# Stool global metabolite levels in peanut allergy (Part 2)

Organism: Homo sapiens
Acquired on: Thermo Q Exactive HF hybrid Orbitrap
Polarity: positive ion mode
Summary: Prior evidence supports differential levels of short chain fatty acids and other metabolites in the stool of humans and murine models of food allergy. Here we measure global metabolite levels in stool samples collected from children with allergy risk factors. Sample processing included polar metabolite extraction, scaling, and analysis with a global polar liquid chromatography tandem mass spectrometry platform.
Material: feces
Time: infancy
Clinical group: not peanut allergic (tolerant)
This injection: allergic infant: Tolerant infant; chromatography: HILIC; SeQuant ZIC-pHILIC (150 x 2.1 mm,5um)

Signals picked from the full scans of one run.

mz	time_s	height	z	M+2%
245.1506	273	3.6e5	1	-
172.1084	273	2.3e5	-	-
204.0871	273	1.9e5	-	-
238.1063	273	1.7e5	-	-
194.0827	273	1.5e5	-	-
136.0761	273	1.1e5	-	-
318.2039	273	1.1e5	-	-
211.1199	274	2.0e5	-	-
180.1597	274	1.4e5	-	-
72.0452	276	2.2e5	-	-
98.0606	276	1.4e5	-	-
204.0694	276	1.3e5	-	-
218.1033	276	1.2e5	-	-
146.9806	277	6.6e5	-	-
150.0588	277	6.6e5	-	-
266.1206	277	5.6e5	-	-
191.0456	277	5.4e5	-	-
174.0588	277	4.9e5	-	-
72.0816	277	4.0e5	-	-
182.0818	277	3.8e5	-	-
127.0870	277	3.0e5	-	-
245.1487	277	2.8e5	1	-
188.1482	277	2.6e5	-	-
104.0535	277	2.3e5	-	-
123.0556	277	2.1e5	-	-
130.0503	277	1.9e5	-	-
609.3264	277	1.8e5	-	-
79.0219	277	1.6e5	-	-
128.1076	278	2.1e5	-	-
128.0710	278	1.4e5	-	-
243.0985	278	1.3e5	-	-
224.0415	278	1.2e5	-	-
240.1351	280	3.9e5	1	-
155.0818	280	1.6e5	-	-
217.1185	281	2.8e5	-	-
287.1015	281	2.4e5	-	-
160.0599	281	1.1e5	-	-
201.1601	282	3.0e5	-	-
238.1070	282	3.0e5	-	-
104.0535	282	1.7e5	-	-
188.0710	282	1.1e5	-	-
591.3180	282	1.1e5	1	-
154.1315	284	6.5e5	-	-
235.1183	284	4.3e5	1	-
248.1102	284	2.3e5	-	-
123.0560	284	2.1e5	-	-
243.0967	284	2.0e5	-	-
609.3335	284	1.4e5	-	-
139.0183	284	1.3e5	-	-
204.0695	284	1.2e5	-	-
142.0867	285	8.3e5	1	-
154.0625	285	7.0e5	-	-
164.0710	285	3.9e5	-	-
226.1178	285	1.8e5	-	-
204.1424	285	1.4e5	-	-
489.3024	285	1.3e5	-	-
338.3399	285	1.3e5	-	-
252.1232	285	1.2e5	-	-
154.1196	285	1.0e5	-	-
98.0607	285	1.0e5	-	-
152.1286	287	2.5e5	-	-
197.0922	287	1.5e5	-	-
154.5531	287	1.4e5	-	-
160.0607	287	1.0e5	-	-
235.1197	288	5.5e5	-	-
282.1347	288	3.8e5	-	-
282.1324	288	3.8e5	-	-
201.1605	288	2.7e5	-	-
217.1559	288	2.5e5	-	-
97.0403	288	2.4e5	-	-
153.6438	288	1.9e5	-	-
186.1130	288	1.9e5	-	-
513.2975	288	1.9e5	1	-
199.1085	288	1.7e5	-	-
173.0813	288	1.3e5	-	-
278.1587	288	1.1e5	-	-
171.1133	290	5.9e5	-	-
182.0817	290	4.1e5	-	-
72.0816	290	3.9e5	-	-
136.0873	290	3.6e5	-	-
188.1479	290	3.0e5	-	-
238.1084	290	2.7e5	-	-
236.0961	290	2.2e5	-	-
127.0870	290	1.9e5	-	-
154.0781	290	1.5e5	-	-
180.0659	290	1.4e5	-	-
96.0643	290	1.3e5	-	-
270.1560	290	1.2e5	-	-
149.1174	290	1.1e5	-	-
200.0921	291	3.5e5	1	-
227.0906	291	2.5e5	-	-
213.0978	291	1.8e5	-	-
162.0588	291	1.6e5	-	-
136.0763	291	1.3e5	-	-
345.1405	292	3.1e5	1	-
200.0924	292	2.6e5	1	-
248.1124	292	2.4e5	-	-
440.3034	292	1.9e5	1	-
102.0557	292	1.5e5	-	-
513.3035	292	1.4e5	1	-
